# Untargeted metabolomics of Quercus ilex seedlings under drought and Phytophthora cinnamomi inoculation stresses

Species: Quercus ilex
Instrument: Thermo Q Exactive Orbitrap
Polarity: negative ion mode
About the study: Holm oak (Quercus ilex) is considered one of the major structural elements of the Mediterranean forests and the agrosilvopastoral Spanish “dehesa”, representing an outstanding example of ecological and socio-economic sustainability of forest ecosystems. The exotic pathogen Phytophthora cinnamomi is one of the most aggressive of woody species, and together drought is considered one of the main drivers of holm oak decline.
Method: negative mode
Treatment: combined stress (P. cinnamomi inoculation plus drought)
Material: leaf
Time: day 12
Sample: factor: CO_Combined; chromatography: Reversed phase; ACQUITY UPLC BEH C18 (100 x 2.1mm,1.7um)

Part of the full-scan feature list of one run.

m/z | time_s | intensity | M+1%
169.0141 | 2 | 8.5e5 | 10
241.8920 | 3 | 7.0e6 | 2
212.9107 | 3 | 1.5e6 | -
144.9233 | 4 | 1.5e6 | -
98.9737 | 4 | 7.9e5 | -
207.9311 | 5 | 6.0e6 | -
198.9363 | 5 | 3.3e6 | 3
96.9602 | 7 | 2.7e6 | -
78.9590 | 9 | 6.9e6 | -
232.9443 | 9 | 1.2e6 | -
154.9281 | 9 | 9.8e5 | -
248.9602 | 9 | 8.8e5 | -
216.9283 | 9 | 6.2e6 | -
196.8947 | 9 | 2.4e6 | 11
309.8793 | 9 | 1.5e6 | -
142.9749 | 10 | 2.4e6 | -
144.9233 | 10 | 1.3e6 | -
91.0036 | 11 | 6.1e6 | -
117.9286 | 12 | 1.9e6 | -
78.9590 | 14 | 6.5e6 | -
117.9286 | 14 | 2.1e6 | -
91.0036 | 14 | 6.8e6 | -
117.9286 | 16 | 2.0e6 | -
144.9233 | 18 | 1.3e6 | -
96.9602 | 19 | 2.4e6 | -
78.9590 | 20 | 6.4e6 | -
78.9590 | 21 | 6.3e6 | -
117.9286 | 21 | 2.0e6 | -
198.8947 | 21 | 7.6e5 | -
235.9260 | 22 | 8.7e6 | 4
145.9307 | 22 | 1.6e6 | -
231.9315 | 22 | 1.6e6 | -
190.9284 | 22 | 1.2e6 | -
237.8975 | 22 | 1.1e6 | -
212.9387 | 22 | 2.4e6 | -
184.9437 | 22 | 1.8e6 | -
256.9552 | 22 | 1.4e6 | -
164.9443 | 23 | 4.4e6 | -
262.9213 | 23 | 2.1e6 | -
192.9393 | 23 | 1.9e6 | -
226.9275 | 23 | 1.6e6 | -
232.9317 | 23 | 1.3e6 | -
230.9087 | 23 | 8.0e5 | -
278.9246 | 23 | 6.5e6 | 25
114.9885 | 23 | 4.8e6 | -
392.9052 | 23 | 2.3e6 | 40
275.9058 | 23 | 2.3e6 | 18
148.9496 | 23 | 1.8e6 | -
292.9582 | 23 | 1.7e6 | -
322.9412 | 23 | 1.6e6 | -
264.9633 | 23 | 1.3e6 | -
294.9023 | 23 | 1.1e6 | 26
389.8864 | 23 | 1.0e6 | 33
506.8850 | 23 | 8.6e5 | 46
408.9337 | 23 | 8.5e5 | -
408.8827 | 23 | 8.5e5 | -
262.9301 | 23 | 2.7e6 | 23
332.9381 | 23 | 1.1e6 | 35
360.9323 | 23 | 7.7e5 | -
615.9009 | 24 | 1.1e6 | -
292.9296 | 24 | 7.7e5 | -
472.9247 | 24 | 5.3e6 | -
532.8744 | 24 | 2.3e6 | 37
586.9050 | 24 | 2.1e6 | -
102.9887 | 24 | 2.1e6 | 15
588.9038 | 24 | 1.8e6 | 53
358.9443 | 24 | 1.7e6 | -
602.8824 | 24 | 1.4e6 | -
630.8771 | 24 | 1.2e6 | 63
730.8807 | 24 | 1.1e6 | 59
70.9988 | 24 | 9.1e5 | -
746.8569 | 24 | 8.6e5 | 52
744.8578 | 24 | 8.4e5 | -
531.8722 | 24 | 8.0e5 | -
516.8969 | 24 | 8.8e6 | 44
501.9210 | 24 | 7.3e6 | -
502.9177 | 24 | 7.3e6 | 41
114.9884 | 24 | 7.0e6 | 2
276.9537 | 24 | 4.7e6 | -
473.9258 | 24 | 3.4e6 | -
474.9229 | 24 | 3.3e6 | 46
417.8922 | 24 | 3.1e6 | -
390.9334 | 24 | 2.8e6 | 16
418.8943 | 24 | 2.8e6 | -
587.9059 | 24 | 1.8e6 | -
614.9000 | 24 | 1.5e6 | -
616.8989 | 24 | 1.2e6 | 57
488.9024 | 24 | 1.2e6 | -
604.8807 | 24 | 1.1e6 | -
603.8833 | 24 | 1.0e6 | -
426.9187 | 24 | 9.4e5 | -
433.8696 | 24 | 8.7e5 | 31
745.8580 | 24 | 8.5e5 | -
419.8906 | 24 | 8.4e5 | -
729.8810 | 24 | 7.9e5 | 66
359.9453 | 24 | 7.7e5 | -
406.9094 | 24 | 7.7e5 | -
312.9031 | 25 | 1.4e6 | -
145.9417 | 25 | 1.4e6 | -
146.9611 | 25 | 1.2e6 | -
115.9894 | 25 | 1.0e6 | -
314.8998 | 25 | 8.8e5 | 26
470.9029 | 25 | 3.3e6 | -
454.9268 | 25 | 3.1e6 | 48
189.9315 | 25 | 2.8e6 | -
312.9514 | 25 | 1.0e6 | 24
150.9828 | 25 | 7.6e6 | -
152.9785 | 25 | 6.6e6 | -
440.8819 | 25 | 5.7e6 | -
228.9635 | 25 | 5.6e6 | -
408.9337 | 25 | 5.4e6 | -
227.9663 | 25 | 5.0e6 | 15
210.9922 | 25 | 4.8e6 | -
356.9213 | 25 | 4.0e6 | -
508.8690 | 25 | 3.2e6 | -
492.8955 | 25 | 3.0e6 | -
442.8793 | 25 | 2.3e6 | -
576.8568 | 25 | 2.0e6 | 37
592.8312 | 25 | 1.5e6 | -
622.8513 | 25 | 1.3e6 | -
372.8978 | 25 | 1.2e6 | -
134.9879 | 25 | 1.1e6 | -
606.8763 | 25 | 1.1e6 | -
476.9206 | 25 | 1.1e6 | 34
278.9795 | 25 | 1.1e6 | -
690.8383 | 25 | 8.3e5 | -
198.9363 | 25 | 7.7e5 | -
176.9622 | 25 | 7.5e5 | -
326.9010 | 26 | 7.0e6 | 15
362.9408 | 26 | 5.0e6 | -
462.8763 | 26 | 3.7e6 | 17
478.8504 | 26 | 3.2e6 | 18
546.8374 | 26 | 2.4e6 | -
446.9022 | 26 | 2.3e6 | -
530.8634 | 26 | 2.1e6 | -
614.8249 | 26 | 1.6e6 | -
258.9172 | 26 | 1.2e6 | -
598.8510 | 26 | 1.1e6 | -
514.8894 | 26 | 9.1e5 | -
410.8626 | 26 | 5.0e6 | 17
484.8707 | 26 | 3.5e6 | 9
562.8117 | 26 | 1.5e6 | -
630.7990 | 26 | 1.5e6 | -
494.8249 | 26 | 1.0e6 | -
698.7863 | 26 | 1.0e6 | -
384.9354 | 26 | 8.8e5 | -
548.8355 | 26 | 8.7e5 | -
714.7607 | 26 | 8.0e5 | -
432.8570 | 26 | 8.8e6 | 7
416.8832 | 26 | 7.1e6 | 7
448.8311 | 26 | 6.0e6 | -
500.8447 | 26 | 5.9e6 | -
516.8181 | 26 | 5.4e6 | -
380.8434 | 26 | 4.7e6 | -
212.9209 | 26 | 4.7e6 | -
97.0118 | 26 | 4.1e6 | -
584.8057 | 26 | 3.8e6 | 9
400.9091 | 26 | 3.3e6 | -
316.9477 | 26 | 3.2e6 | -
532.7921 | 26 | 3.1e6 | -
600.7798 | 26 | 3.1e6 | -
568.8318 | 26 | 2.8e6 | -
668.7673 | 26 | 2.4e6 | -
298.8800 | 26 | 2.1e6 | -
652.7933 | 26 | 2.0e6 | -
450.8291 | 26 | 1.8e6 | -
464.8048 | 26 | 1.7e6 | -
752.7287 | 26 | 1.6e6 | -
736.7548 | 26 | 1.5e6 | -
382.8413 | 26 | 1.5e6 | -
518.8163 | 26 | 1.5e6 | -
164.9991 | 26 | 1.5e6 | -
616.7537 | 26 | 1.5e6 | -
552.8579 | 26 | 1.4e6 | -
232.9870 | 26 | 1.4e6 | -
502.8429 | 26 | 1.3e6 | -
468.8967 | 26 | 1.3e6 | -
636.8194 | 26 | 1.2e6 | -
534.7903 | 26 | 1.1e6 | -
602.7780 | 26 | 1.1e6 | -
720.7809 | 26 | 1.0e6 | -
241.0918 | 27 | 6.8e6 | -
257.0657 | 27 | 4.9e6 | -
325.0529 | 27 | 2.3e6 | -
341.0268 | 27 | 1.5e6 | -
309.0791 | 27 | 1.4e6 | -
222.0495 | 27 | 1.2e6 | -
393.0405 | 27 | 1.1e6 | -
154.0621 | 27 | 7.4e6 | -
232.9443 | 27 | 1.1e6 | -
270.9002 | 27 | 1.0e6 | -
286.8742 | 27 | 9.5e5 | -
354.8615 | 27 | 7.7e5 | -
284.0986 | 27 | 9.2e6 | -
164.9569 | 27 | 8.2e6 | -
102.9567 | 27 | 4.8e6 | -
114.0195 | 27 | 4.6e6 | -
180.9309 | 27 | 4.1e6 | -
116.9283 | 27 | 3.1e6 | -
118.9306 | 27 | 2.5e6 | -
